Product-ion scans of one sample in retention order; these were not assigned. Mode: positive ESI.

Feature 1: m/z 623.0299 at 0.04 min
212.9174 9
269.9415 11
274.9339 11
287.9497 10
289.9458 10
290.9319 9
331.9577 18
351.9638 12
393.9739 27
413.9771 16
415.9740 14
455.9874 17
475.9945 25
477.9901 38
540.0047 100
541.0057 11
558.0174 32
623.0316 72

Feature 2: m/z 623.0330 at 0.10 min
247.9323 10
269.9427 13
287.9475 12
289.9491 10
309.9533 8
331.9565 17
351.9654 12
353.9586 8
393.9717 23
413.9789 14
415.9711 18
455.9886 24
475.9968 27
477.9897 43
540.0057 100
541.0123 13
558.0192 31
623.0306 77

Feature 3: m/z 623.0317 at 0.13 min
245.9413 10
247.9330 9
267.9400 8
269.9388 11
289.9468 13
311.9511 9
331.9536 23
351.9644 11
393.9693 22
413.9780 11
415.9714 10
455.9870 16
475.9930 15
477.9912 24
540.0051 100
541.0084 9
558.0142 31
623.0311 59

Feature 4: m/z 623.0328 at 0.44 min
245.9372 9
269.9397 14
287.9503 10
289.9479 9
290.9290 9
311.9525 10
331.9570 17
351.9682 10
393.9719 21
413.9793 13
415.9749 14
455.9870 15
475.9916 20
477.9898 36
540.0042 100
541.0031 11
558.0164 33
623.0323 75

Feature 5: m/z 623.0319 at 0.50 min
269.9395 13
287.9482 10
289.9442 15
290.9302 9
291.9370 12
309.9565 9
331.9562 21
351.9615 12
393.9711 25
413.9776 17
415.9723 20
455.9874 17
475.9950 25
477.9868 45
540.0050 100
541.0071 10
558.0139 38
623.0306 83

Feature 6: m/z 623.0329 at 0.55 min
245.9376 13
269.9393 15
274.9340 7
289.9425 14
290.9316 9
291.9390 7
331.9561 13
351.9615 7
393.9711 21
413.9789 18
415.9756 21
455.9899 21
475.9958 27
477.9894 36
540.0052 100
541.0087 12
558.0154 33
623.0307 64

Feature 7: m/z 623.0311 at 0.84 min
125.9920 10
245.9387 11
287.9503 11
289.9469 10
290.9293 9
331.9517 19
351.9598 14
393.9698 25
413.9782 18
415.9718 15
455.9875 17
457.9806 9
475.9930 16
477.9902 37
540.0070 100
541.0076 12
558.0167 33
623.0318 73

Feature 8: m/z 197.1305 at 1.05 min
98.0594 8
100.0771 12
106.9912 18
107.0527 10
108.0459 9
112.9461 8
116.9766 17
120.9504 27
124.1119 14
125.0053 18
138.9635 25
154.0826 13
156.9791 28
158.9718 13
172.9742 8
174.9859 100
176.9801 28
194.9869 11

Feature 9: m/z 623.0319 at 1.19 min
245.9415 9
247.9398 9
269.9402 12
287.9525 11
311.9488 11
331.9563 19
351.9618 12
393.9711 26
413.9807 15
415.9739 12
455.9887 19
457.9833 9
475.9941 23
477.9872 30
540.0059 100
541.0076 11
558.0162 32
623.0311 85

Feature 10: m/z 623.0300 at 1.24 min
245.9414 12
269.9432 11
274.9319 11
289.9426 13
290.9295 11
331.9558 17
351.9609 9
393.9718 21
413.9779 13
415.9757 17
455.9882 25
457.9799 9
475.9921 21
477.9878 38
540.0064 100
541.0100 10
558.0125 33
623.0322 81

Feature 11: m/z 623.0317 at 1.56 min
269.9406 10
274.9318 8
289.9447 12
290.9307 8
291.9417 9
311.9481 9
331.9549 17
351.9643 9
393.9710 31
413.9754 21
415.9707 15
455.9879 18
475.9936 19
477.9909 28
540.0040 100
541.0035 11
558.0165 38
623.0307 69

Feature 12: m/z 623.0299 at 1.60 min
245.9415 8
247.9309 10
269.9373 10
287.9505 8
289.9423 8
290.9315 9
331.9554 16
351.9580 10
393.9703 27
413.9775 12
415.9720 14
455.9844 21
475.9905 19
477.9888 38
540.0051 100
541.0049 14
558.0148 35
623.0312 85

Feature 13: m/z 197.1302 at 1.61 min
97.9903 7
98.0612 12
106.9904 48
112.0270 11
116.9767 14
117.9462 7
118.9789 7
120.9531 48
125.0092 8
138.9626 63
140.9586 14
156.9723 69
158.9729 13
168.9573 11
174.9854 100
176.9826 32
192.9852 10
194.9906 13

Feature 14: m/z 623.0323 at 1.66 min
269.9383 12
274.9329 11
287.9515 9
289.9458 12
290.9287 8
329.9582 10
331.9547 20
351.9634 13
393.9718 22
413.9758 16
415.9713 12
455.9843 17
475.9936 17
477.9886 38
540.0038 100
541.0070 14
558.0162 32
623.0299 74

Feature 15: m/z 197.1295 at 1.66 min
98.0547 12
106.9904 32
116.9795 29
120.9520 35
125.0018 6
137.0952 8
138.9639 68
140.9554 10
141.1385 12
152.9542 9
154.0815 5
156.9729 40
158.9707 11
161.9751 6
169.1312 12
170.9632 13
174.9830 100
176.9810 31

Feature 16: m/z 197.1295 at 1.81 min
84.9573 6
97.9839 9
98.0582 16
106.9927 14
110.0386 6
116.9771 22
118.0346 6
120.9527 43
125.0004 13
138.9613 75
148.0537 6
153.9678 7
154.0761 7
156.9736 28
158.9728 8
160.0242 6
174.9867 100
176.9801 31

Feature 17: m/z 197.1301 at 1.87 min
91.0534 9
98.0533 9
106.9925 33
108.9380 9
116.0018 16
116.9796 36
120.9537 84
125.0001 12
138.9644 63
140.9574 18
154.0706 18
156.9742 53
158.9703 15
174.9845 100
175.9861 11
176.9856 15
181.0566 7
194.9928 7

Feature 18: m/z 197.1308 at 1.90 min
98.0569 6
106.9926 24
116.9781 21
120.9537 14
122.0731 6
122.9525 6
125.0015 22
134.9479 6
138.9623 38
151.1193 8
154.0824 5
156.9708 24
158.9709 17
165.9873 6
174.9854 100
175.9783 5
176.9839 16
194.9946 13

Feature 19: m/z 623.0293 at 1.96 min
245.9393 9
287.9490 9
289.9435 13
290.9306 9
291.9436 9
329.9603 7
331.9568 16
351.9627 11
393.9728 24
413.9784 15
415.9756 14
455.9859 26
475.9938 20
477.9874 37
540.0053 100
541.0055 13
558.0173 34
623.0311 67

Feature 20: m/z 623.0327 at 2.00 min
245.9421 9
267.9467 9
269.9389 9
274.9333 9
289.9469 16
290.9282 11
331.9563 13
351.9601 13
393.9698 24
413.9745 14
415.9734 15
455.9860 16
475.9919 14
477.9890 40
540.0043 100
541.0026 12
558.0140 26
623.0302 82

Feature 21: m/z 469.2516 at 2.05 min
133.0810 5
197.1384 2
214.9254 4
233.0695 5
240.1148 8
251.0811 3
262.1183 2
316.8637 2
330.9386 4
341.8764 3
365.2115 2
370.8776 4
390.0256 2
406.8498 2
413.8709 3
425.2276 5
447.2378 3
469.2495 100

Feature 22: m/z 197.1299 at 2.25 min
98.0518 12
106.9899 15
116.9764 21
120.9535 68
125.0009 13
126.0560 9
138.9628 41
140.0474 9
153.0542 10
154.0759 11
156.9743 36
169.1308 12
171.9696 9
174.9856 100
175.9826 11
176.9828 22
192.9905 11
197.1317 13

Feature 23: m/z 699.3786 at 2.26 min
311.0800 7
442.8253 6
481.2644 9
507.2680 8
519.5225 6
525.7694 6
527.4224 5
556.1757 5
559.7142 6
566.7338 6
568.7780 8
569.3033 14
578.4945 8
603.0825 5
696.3693 36
696.8713 18
697.3721 19
699.3801 100

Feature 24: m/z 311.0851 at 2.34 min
92.0484 33
108.0451 52
109.0478 5
125.0600 6
127.0496 7
141.0520 7
154.0631 18
155.0684 9
156.0104 16
156.0780 100
157.0803 7
173.0616 7
218.0261 18
230.0826 10
245.1047 47
246.1050 7
268.9187 5
311.0811 100

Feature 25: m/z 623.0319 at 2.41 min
245.9406 11
269.9404 14
287.9500 11
289.9457 19
290.9302 11
291.9402 11
331.9581 20
351.9609 13
393.9715 29
413.9778 15
415.9774 17
455.9878 26
475.9935 24
477.9888 50
540.0068 99
541.0056 14
558.0169 43
623.0308 100

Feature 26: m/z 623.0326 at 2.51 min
204.9745 10
247.9365 15
267.9456 9
269.9397 9
274.9354 8
289.9468 19
331.9563 17
351.9600 12
393.9710 21
413.9763 19
415.9724 13
455.9852 20
475.9898 22
477.9889 31
540.0054 100
541.0074 10
558.0157 32
623.0298 70

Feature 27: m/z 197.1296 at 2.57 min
98.0616 8
106.9935 14
116.9770 6
120.9528 24
125.0015 9
125.9344 5
131.0064 5
134.9484 5
138.9645 26
140.9608 17
152.9516 8
156.9736 42
158.9733 9
161.0151 5
166.9741 5
174.9841 100
176.9859 16
194.9970 8

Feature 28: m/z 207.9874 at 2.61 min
84.9573 18
114.0941 13
120.9546 51
140.9607 16
144.0587 6
148.9414 12
154.1260 8
156.9707 34
163.9812 8
165.1096 11
166.9717 8
169.0775 6
170.9765 9
174.9863 100
175.9834 6
176.9847 9
184.9707 21
194.9924 9

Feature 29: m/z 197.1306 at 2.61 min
98.0552 14
100.0007 9
106.9938 21
110.0988 9
116.9767 16
120.9545 61
122.9451 10
123.0822 6
124.1143 10
124.9983 10
138.9632 41
140.9583 15
154.0706 7
156.9688 32
163.9812 9
169.0866 7
174.9846 100
176.9831 24

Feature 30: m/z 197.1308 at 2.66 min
97.9848 6
98.0596 11
106.9929 17
116.9744 12
120.9522 19
124.0460 7
124.1142 8
136.9425 7
138.9641 26
154.0742 9
156.9739 47
158.9655 6
169.1311 10
174.9853 100
175.9863 7
176.9797 11
192.9918 18
194.9944 6

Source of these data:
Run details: material: retention time standard mix; run type: standard
Title: 3D Nightshades Soils, Blanks, Standards
